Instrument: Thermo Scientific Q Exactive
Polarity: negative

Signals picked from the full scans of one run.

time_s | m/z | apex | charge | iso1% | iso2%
257 | 142.973 | 7.8e5 | - | - | -
257 | 140.976 | 7.7e5 | - | - | -
257 | 193.979 | 6.1e5 | - | - | -
257 | 265.075 | 4.3e5 | 1 | 10 | -
257 | 87.972 | 3.9e5 | - | - | -
257 | 89.969 | 2.6e5 | - | - | -
257 | 123.949 | 1.2e5 | - | - | -
258 | 301.982 | 1.6e5 | - | - | -
258 | 303.979 | 1.3e5 | - | - | -
258 | 115.076 | 6.0e5 | - | - | -
258 | 96.970 | 2.2e5 | - | - | -
258 | 215.014 | 1.3e5 | - | - | -
259 | 125.946 | 1.3e5 | - | - | -
259 | 586.124 | 2.0e5 | 1 | 45 | -
259 | 255.052 | 1.3e5 | - | - | -
259 | 478.120 | 4.8e5 | - | - | -
259 | 261.033 | 1.3e5 | - | - | -
259 | 171.102 | 1.1e5 | - | - | -
259 | 405.898 | 6.2e5 | 1 | 24 | -
259 | 512.267 | 5.0e5 | 1 | 30 | -
259 | 96.969 | 3.2e5 | - | - | -
260 | 147.066 | 3.2e5 | 1 | 12 | -
260 | 426.183 | 1.3e5 | - | - | -
260 | 588.121 | 1.0e5 | - | - | -
260 | 887.292 | 6.2e5 | 1 | 47 | -
260 | 78.918 | 5.8e5 | - | - | -
260 | 71.013 | 5.1e5 | - | - | -
260 | 183.066 | 3.3e5 | - | - | -
260 | 974.273 | 2.9e5 | - | - | -
260 | 406.914 | 2.7e5 | - | - | -
260 | 923.267 | 1.2e5 | - | - | -
260 | 816.529 | 1.1e5 | 1 | 61 | -
260 | 727.195 | 1.1e5 | 2 | 65 | -
261 | 976.270 | 3.5e5 | 1 | 63 | 60
261 | 83.025 | 2.4e5 | - | - | -
261 | 216.981 | 1.4e5 | - | - | -
261 | 99.009 | 1.2e5 | - | - | -
261 | 885.795 | 1.1e5 | - | - | -
261 | 319.095 | 1.0e5 | - | - | -
261 | 905.280 | 1.0e5 | - | - | -
261 | 315.096 | 1.3e5 | - | - | -
261 | 700.694 | 1.1e5 | - | - | -
261 | 192.066 | 3.1e5 | 1 | 8 | -
261 | 241.030 | 2.8e5 | - | - | -
261 | 251.037 | 2.0e5 | - | - | -
261 | 243.046 | 1.9e5 | - | - | -
261 | 333.110 | 1.9e5 | 1 | 26 | 41
261 | 404.149 | 1.4e5 | - | - | -
262 | 231.077 | 1.1e5 | - | - | -
262 | 254.938 | 1.1e5 | - | - | -
262 | 379.135 | 3.1e5 | - | - | -
262 | 889.291 | 1.2e5 | 1 | 49 | -
262 | 345.087 | 1.2e5 | - | - | -
262 | 313.099 | 2.8e5 | - | - | -
262 | 175.001 | 2.1e5 | - | - | -
262 | 904.281 | 1.4e5 | - | - | -
262 | 682.707 | 1.4e5 | - | - | -
262 | 922.272 | 1.1e5 | - | - | -
262 | 152.996 | 1.0e5 | - | - | -
263 | 402.137 | 7.7e5 | - | - | -
263 | 365.245 | 3.2e5 | - | - | -
263 | 393.277 | 1.7e5 | - | - | -
263 | 277.122 | 1.2e5 | - | - | -
263 | 101.669 | 1.1e5 | - | - | -
263 | 885.293 | 6.6e5 | 1 | 67 | -
263 | 73.029 | 5.1e5 | - | - | -
263 | 178.051 | 1.5e5 | - | - | -
263 | 122.975 | 1.2e5 | - | - | -
263 | 243.027 | 1.1e5 | - | - | -
263 | 921.269 | 1.0e5 | - | - | -
263 | 275.981 | 1.0e5 | - | - | -
263 | 144.045 | 6.1e5 | - | - | -
263 | 96.969 | 3.4e5 | - | - | -
263 | 171.056 | 1.1e5 | - | - | -
264 | 198.954 | 4.3e5 | - | - | -
264 | 258.921 | 1.1e5 | - | - | -
264 | 173.004 | 5.3e5 | - | - | -
264 | 204.043 | 2.0e5 | - | - | -
264 | 403.140 | 2.0e5 | - | - | -
264 | 278.974 | 2.0e5 | - | - | -
264 | 168.066 | 7.2e5 | 1 | 11 | -
264 | 146.024 | 6.6e5 | - | - | -
264 | 150.056 | 3.0e5 | - | - | -
264 | 94.980 | 2.9e5 | - | - | -
264 | 367.244 | 1.4e5 | - | - | -
264 | 190.970 | 1.3e5 | - | - | -
264 | 853.319 | 1.1e5 | - | - | -
264 | 101.024 | 3.9e5 | - | - | -
264 | 312.908 | 3.6e5 | - | - | -
264 | 404.134 | 2.6e5 | 1 | 26 | -
264 | 252.941 | 2.6e5 | - | - | -
264 | 218.103 | 2.2e5 | 1 | 9 | -
265 | 147.032 | 1.4e5 | - | - | -
265 | 166.017 | 1.2e5 | - | - | -
265 | 86.024 | 1.3e5 | - | - | -
266 | 405.914 | 8.2e5 | 1 | 29 | -
266 | 276.977 | 4.1e5 | - | - | -
266 | 330.918 | 2.2e5 | - | - | -
266 | 118.030 | 1.9e5 | - | - | -
266 | 886.794 | 1.4e5 | - | - | -
266 | 197.957 | 1.3e5 | - | - | -
266 | 314.905 | 1.2e5 | - | - | -
266 | 101.024 | 3.4e5 | - | - | -
266 | 208.934 | 1.6e5 | - | - | -
266 | 264.008 | 1.0e5 | - | - | -
267 | 121.040 | 2.3e5 | 1 | 11 | -
267 | 85.999 | 5.9e5 | - | - | -
267 | 119.017 | 4.7e5 | - | - | -
268 | 73.029 | 4.9e5 | - | - | -
268 | 87.045 | 2.6e5 | - | - | -
268 | 236.033 | 1.0e5 | - | - | -
268 | 89.024 | 5.6e5 | - | - | -
268 | 98.967 | 1.6e5 | - | - | -
269 | 406.438 | 4.5e5 | - | - | -
269 | 71.013 | 3.8e5 | - | - | -
269 | 101.060 | 3.4e5 | 1 | 6 | -
270 | 115.040 | 2.0e5 | - | - | -
271 | 157.123 | 4.2e5 | - | - | -
271 | 99.009 | 1.4e5 | - | - | -
273 | 406.426 | 7.3e5 | 1 | 28 | 4
273 | 85.999 | 6.6e5 | - | - | -
273 | 479.124 | 1.6e5 | - | - | -
273 | 728.195 | 1.1e5 | - | - | -
274 | 405.907 | 7.3e5 | - | - | -
274 | 975.276 | 1.8e5 | - | - | -
274 | 578.302 | 1.2e5 | - | - | -
274 | 401.153 | 5.2e5 | 1 | 29 | 26
274 | 480.117 | 3.2e5 | 1 | 34 | -
274 | 406.899 | 1.4e5 | - | - | -
274 | 531.123 | 4.6e5 | - | - | -
275 | 87.972 | 3.5e5 | - | - | -
275 | 126.905 | 3.3e5 | - | - | -
275 | 406.420 | 2.8e5 | - | - | -
276 | 94.980 | 2.2e5 | - | - | -
276 | 101.024 | 2.8e5 | - | - | -
276 | 144.045 | 2.3e5 | - | - | -
276 | 83.025 | 1.8e5 | - | - | -
276 | 534.124 | 1.4e5 | - | - | -
277 | 96.969 | 3.2e5 | - | - | -
277 | 87.045 | 2.3e5 | - | - | -
277 | 73.029 | 5.1e5 | - | - | -
277 | 71.013 | 3.6e5 | - | - | -
277 | 101.061 | 3.1e5 | 1 | 7 | -
277 | 586.123 | 2.5e5 | - | - | -
277 | 588.121 | 1.3e5 | 1 | 24 | 21
277 | 692.130 | 1.1e5 | - | - | -
278 | 126.905 | 3.4e5 | - | - | -
278 | 405.905 | 5.1e5 | - | - | -
278 | 89.969 | 2.8e5 | - | - | -
278 | 144.970 | 2.8e5 | - | - | -
278 | 532.127 | 1.4e5 | - | - | -
279 | 405.912 | 3.8e5 | 1 | 35 | -
280 | 533.120 | 4.8e5 | - | - | -
280 | 71.013 | 3.4e5 | - | - | -
280 | 144.970 | 2.5e5 | - | - | -
280 | 135.045 | 2.2e5 | 1 | 14 | -
280 | 255.985 | 1.2e5 | - | - | -
280 | 535.117 | 1.4e5 | - | - | -
280 | 407.439 | 1.0e5 | - | - | -
281 | 584.126 | 1.8e5 | - | - | -
282 | 406.420 | 2.2e5 | - | - | -
283 | 105.989 | 1.2e5 | - | - | -
284 | 405.897 | 1.8e5 | - | - | -
285 | 332.059 | 1.6e5 | - | - | -
289 | 406.423 | 1.6e5 | - | - | -
308 | 222.010 | 1.8e5 | - | - | -
308 | 226.004 | 1.2e5 | - | - | -
309 | 169.007 | 1.8e5 | - | - | -
311 | 118.001 | 2.0e5 | - | - | -
312 | 116.004 | 3.0e5 | - | - | -
320 | 224.007 | 2.4e5 | - | - | -
324 | 171.004 | 1.7e5 | - | - | -
335 | 148.040 | 2.5e5 | - | - | -
335 | 119.976 | 1.5e5 | - | - | -
366 | 106.041 | 1.1e5 | - | - | -
378 | 153.981 | 1.6e5 | - | - | -
387 | 106.041 | 1.4e5 | - | - | -
393 | 122.061 | 1.7e5 | - | - | -
394 | 206.040 | 3.9e5 | - | - | -
400 | 166.051 | 4.2e5 | - | - | -
400 | 151.059 | 1.2e5 | - | - | -
400 | 169.070 | 4.0e5 | - | - | -
401 | 138.056 | 2.6e5 | - | - | -
415 | 106.041 | 1.1e5 | - | - | -
415 | 837.506 | 1.0e5 | - | - | -
422 | 221.154 | 2.0e5 | - | - | -
423 | 236.105 | 2.9e5 | 1 | 17 | -
426 | 149.024 | 1.0e5 | - | - | -
430 | 83.025 | 2.5e5 | - | - | -
430 | 265.075 | 1.3e5 | - | - | -
430 | 294.601 | 1.5e5 | - | - | -
430 | 341.671 | 1.0e5 | - | - | -
430 | 328.161 | 4.2e5 | 2 | 36 | -
430 | 243.046 | 1.3e5 | - | - | -
430 | 210.983 | 1.0e5 | - | - | -
431 | 221.034 | 7.1e5 | - | - | -
431 | 122.976 | 3.6e5 | - | - | -
431 | 117.019 | 3.4e5 | - | - | -
431 | 142.998 | 3.2e5 | - | - | -
431 | 286.604 | 2.8e5 | - | - | -
431 | 348.177 | 2.6e5 | 2 | 39 | -
431 | 189.004 | 2.4e5 | - | - | -
431 | 329.170 | 2.2e5 | - | - | -
431 | 241.030 | 1.9e5 | - | - | -
431 | 335.152 | 1.2e5 | - | - | -
431 | 592.225 | 1.1e5 | - | - | -
431 | 327.959 | 1.1e5 | - | - | -
431 | 582.377 | 5.2e5 | 1 | 28 | -
431 | 208.986 | 2.8e5 | - | - | -
431 | 508.340 | 2.2e5 | - | - | -
431 | 626.346 | 2.1e5 | 1 | 40 | 48
431 | 467.155 | 1.8e5 | - | - | -
431 | 161.009 | 1.8e5 | - | - | -
431 | 606.310 | 1.4e5 | - | - | -
431 | 327.181 | 1.1e5 | - | - | -
431 | 462.232 | 1.0e5 | - | - | -
431 | 602.345 | 8.7e5 | 1 | 38 | -
431 | 406.167 | 3.8e5 | 1 | 27 | -
431 | 336.159 | 2.8e5 | 2 | 43 | -
431 | 544.317 | 2.8e5 | 1 | 33 | 38
431 | 576.286 | 2.2e5 | 1 | 40 | -
431 | 488.247 | 1.9e5 | - | - | -
431 | 504.308 | 1.8e5 | - | - | -
431 | 343.149 | 1.7e5 | 2 | 42 | -
431 | 314.081 | 1.5e5 | - | - | -
431 | 327.154 | 1.3e5 | - | - | -
431 | 460.216 | 1.2e5 | - | - | -
431 | 226.012 | 1.1e5 | - | - | -
431 | 446.200 | 1.1e5 | - | - | -
432 | 599.319 | 5.6e5 | - | - | -
432 | 296.617 | 5.0e5 | - | - | -
432 | 476.278 | 4.9e5 | 1 | 27 | -
432 | 568.267 | 4.3e5 | 1 | 30 | -
432 | 317.160 | 3.2e5 | - | - | -
432 | 341.170 | 2.9e5 | - | - | -
432 | 643.288 | 2.7e5 | 1 | 37 | -
432 | 621.299 | 2.4e5 | - | - | -
432 | 524.298 | 2.3e5 | 1 | 28 | 99
432 | 218.034 | 1.8e5 | - | - | -
432 | 528.284 | 1.8e5 | - | - | -
432 | 580.360 | 1.5e5 | - | - | -
432 | 490.264 | 1.5e5 | - | - | -
432 | 481.236 | 1.4e5 | - | - | -
432 | 134.894 | 1.2e5 | - | - | -
432 | 677.664 | 1.2e5 | - | - | -
432 | 605.322 | 1.2e5 | - | - | -
432 | 339.145 | 1.1e5 | - | - | -
432 | 496.268 | 1.1e5 | - | - | -
432 | 528.308 | 3.3e5 | 1 | 27 | -
432 | 435.252 | 2.0e5 | - | - | -
432 | 498.262 | 1.4e5 | - | - | -
432 | 99.009 | 1.2e5 | - | - | -
432 | 697.356 | 1.2e5 | - | - | -
432 | 331.176 | 1.1e5 | - | - | -
432 | 271.041 | 1.1e5 | - | - | -
432 | 478.294 | 2.9e5 | - | - | -
432 | 544.267 | 2.7e5 | - | - | -
432 | 457.236 | 2.1e5 | - | - | -
432 | 582.307 | 1.9e5 | - | - | -
432 | 598.492 | 1.6e5 | - | - | -
432 | 436.244 | 1.4e5 | - | - | -
432 | 333.192 | 1.0e5 | - | - | -
432 | 171.056 | 1.0e5 | - | - | -
433 | 433.236 | 3.4e5 | 1 | 22 | -
433 | 604.318 | 3.0e5 | - | - | -
433 | 410.200 | 2.7e5 | 1 | 28 | -
433 | 595.288 | 2.5e5 | - | - | -
433 | 297.118 | 1.9e5 | - | - | -
433 | 600.323 | 1.6e5 | - | - | -
433 | 597.305 | 1.3e5 | - | - | -
433 | 192.066 | 7.8e5 | - | - | -
433 | 226.996 | 3.3e5 | - | - | -
433 | 319.176 | 1.7e5 | - | - | -
433 | 409.236 | 1.5e5 | - | - | -
433 | 645.303 | 1.1e5 | - | - | -
433 | 228.993 | 1.1e5 | - | - | -
434 | 305.160 | 2.8e5 | - | - | -
434 | 260.104 | 1.5e5 | - | - | -
434 | 224.165 | 1.3e5 | - | - | -
434 | 96.970 | 1.5e5 | - | - | -
434 | 365.246 | 1.2e5 | - | - | -
434 | 193.070 | 1.1e5 | - | - | -
434 | 160.842 | 6.8e5 | - | - | -
434 | 162.839 | 6.0e5 | - | - | -
434 | 164.836 | 2.0e5 | - | - | -
434 | 625.992 | 1.4e5 | - | - | -
435 | 140.922 | 1.1e5 | - | - | -
435 | 208.934 | 1.5e5 | - | - | -
436 | 160.842 | 4.9e5 | - | - | -
436 | 162.839 | 4.7e5 | - | - | -
436 | 330.919 | 1.1e5 | - | - | -
437 | 285.126 | 2.0e5 | - | - | -
441 | 100.004 | 1.7e5 | - | - | -
442 | 231.077 | 3.5e5 | 1 | 13 | -
443 | 530.279 | 2.4e5 | 1 | 25 | -
443 | 258.921 | 1.1e5 | - | - | -
444 | 143.027 | 1.2e5 | - | - | -
444 | 141.029 | 1.2e5 | - | - | -
444 | 70.965 | 1.2e5 | - | - | -
444 | 606.993 | 1.1e5 | - | - | -
444 | 661.275 | 1.4e5 | - | - | -
444 | 178.949 | 1.7e5 | - | - | -
447 | 728.670 | 1.4e5 | - | - | -
448 | 162.839 | 3.5e5 | - | - | -
448 | 178.051 | 2.7e5 | - | - | -
448 | 696.330 | 1.2e5 | - | - | -
451 | 640.997 | 2.3e5 | - | - | -
451 | 70.965 | 1.2e5 | - | - | -
451 | 567.996 | 1.1e5 | - | - | -
451 | 783.005 | 2.9e5 | - | - | -
451 | 944.010 | 1.8e5 | - | - | -
451 | 695.665 | 1.4e5 | - | - | -
451 | 447.984 | 1.4e5 | - | - | -
451 | 624.660 | 1.2e5 | - | - | -
451 | 500.259 | 1.1e5 | - | - | -
451 | 533.658 | 1.1e5 | - | - | -
452 | 243.062 | 3.5e5 | - | - | -
452 | 498.262 | 3.4e5 | 1 | 31 | -
452 | 172.098 | 1.5e5 | - | - | -
452 | 945.009 | 1.5e5 | - | - | -
452 | 927.009 | 1.3e5 | - | - | -
453 | 543.492 | 2.3e5 | - | - | -
453 | 657.999 | 1.7e5 | - | - | -
453 | 781.008 | 1.0e5 | - | - | -
453 | 335.171 | 1.6e5 | - | - | -
453 | 281.036 | 7.0e5 | - | - | -
453 | 624.994 | 1.3e5 | - | - | -
454 | 392.318 | 1.4e5 | - | - | -
454 | 445.321 | 5.3e5 | - | - | -
454 | 158.082 | 1.4e5 | - | - | -
454 | 732.664 | 1.3e5 | - | - | -
454 | 534.324 | 1.1e5 | - | - | -
455 | 500.278 | 3.3e5 | 1 | 28 | 36
455 | 234.048 | 1.2e5 | - | - | -
455 | 464.301 | 4.8e5 | 1 | 29 | -
455 | 326.110 | 2.4e5 | - | - | -
455 | 661.327 | 1.4e5 | - | - | -
456 | 427.653 | 4.8e5 | - | - | -
456 | 280.042 | 2.3e5 | - | - | -
456 | 622.664 | 1.5e5 | - | - | -
456 | 70.965 | 1.3e5 | - | - | -
456 | 141.029 | 1.3e5 | - | - | -
456 | 143.027 | 1.2e5 | - | - | -
456 | 277.129 | 1.2e5 | - | - | -
456 | 841.999 | 1.1e5 | - | - | -
456 | 528.263 | 1.1e5 | - | - | -
456 | 623.329 | 1.2e5 | - | - | -
456 | 392.983 | 1.2e5 | - | - | -
457 | 606.327 | 2.0e5 | - | - | -
457 | 458.995 | 1.9e5 | - | - | -
457 | 675.001 | 1.3e5 | - | - | -
457 | 926.342 | 1.0e5 | - | - | -
457 | 333.477 | 1.8e5 | - | - | -
457 | 541.494 | 1.5e5 | - | - | -
458 | 585.997 | 1.0e5 | - | - | -
458 | 621.998 | 1.9e5 | - | - | -
458 | 278.476 | 1.3e5 | - | - | -
458 | 571.991 | 1.1e5 | - | - | -
458 | 927.673 | 1.1e5 | - | - | -
458 | 137.986 | 2.1e5 | - | - | -
459 | 764.671 | 1.5e5 | - | - | -
459 | 196.973 | 1.3e5 | - | - | -
459 | 803.335 | 1.9e5 | - | - | -
459 | 839.502 | 1.4e5 | - | - | -
460 | 676.999 | 2.1e5 | - | - | -
460 | 439.483 | 2.2e5 | - | - | -
460 | 731.998 | 1.9e5 | - | - | -
460 | 874.005 | 1.8e5 | - | - | -
460 | 465.651 | 1.2e5 | - | - | -
460 | 464.320 | 2.0e5 | - | - | -
460 | 676.333 | 1.5e5 | - | - | -
460 | 246.991 | 1.1e5 | - | - | -
461 | 517.323 | 4.2e5 | - | - | -
461 | 730.001 | 2.5e5 | - | - | -
461 | 570.992 | 2.0e5 | - | - | -
461 | 765.337 | 1.6e5 | - | - | -
461 | 568.995 | 1.5e5 | - | - | -
461 | 542.493 | 2.1e5 | - | - | -
461 | 71.013 | 1.5e5 | - | - | -
461 | 551.327 | 3.3e5 | - | - | -
461 | 657.333 | 1.4e5 | - | - | -
462 | 385.481 | 3.5e5 | - | - | -
462 | 412.981 | 1.9e5 | - | - | -
462 | 660.662 | 1.9e5 | - | - | -
462 | 838.504 | 1.8e5 | - | - | -
462 | 386.480 | 1.7e5 | - | - | -
462 | 140.923 | 1.2e5 | - | - | -
462 | 70.927 | 1.2e5 | - | - | -
462 | 142.919 | 1.2e5 | - | - | -
462 | 747.668 | 1.1e5 | - | - | -
462 | 194.976 | 1.1e5 | - | - | -
462 | 408.987 | 7.2e5 | - | - | -
462 | 500.987 | 4.4e5 | - | - | -
462 | 430.316 | 1.3e5 | - | - | -
462 | 502.318 | 1.2e5 | - | - | -
462 | 356.482 | 1.1e5 | - | - | -
462 | 838.005 | 6.2e5 | - | - | -
462 | 837.339 | 3.4e5 | - | - | -
462 | 678.330 | 1.6e5 | - | - | -
462 | 946.008 | 1.4e5 | - | - | -
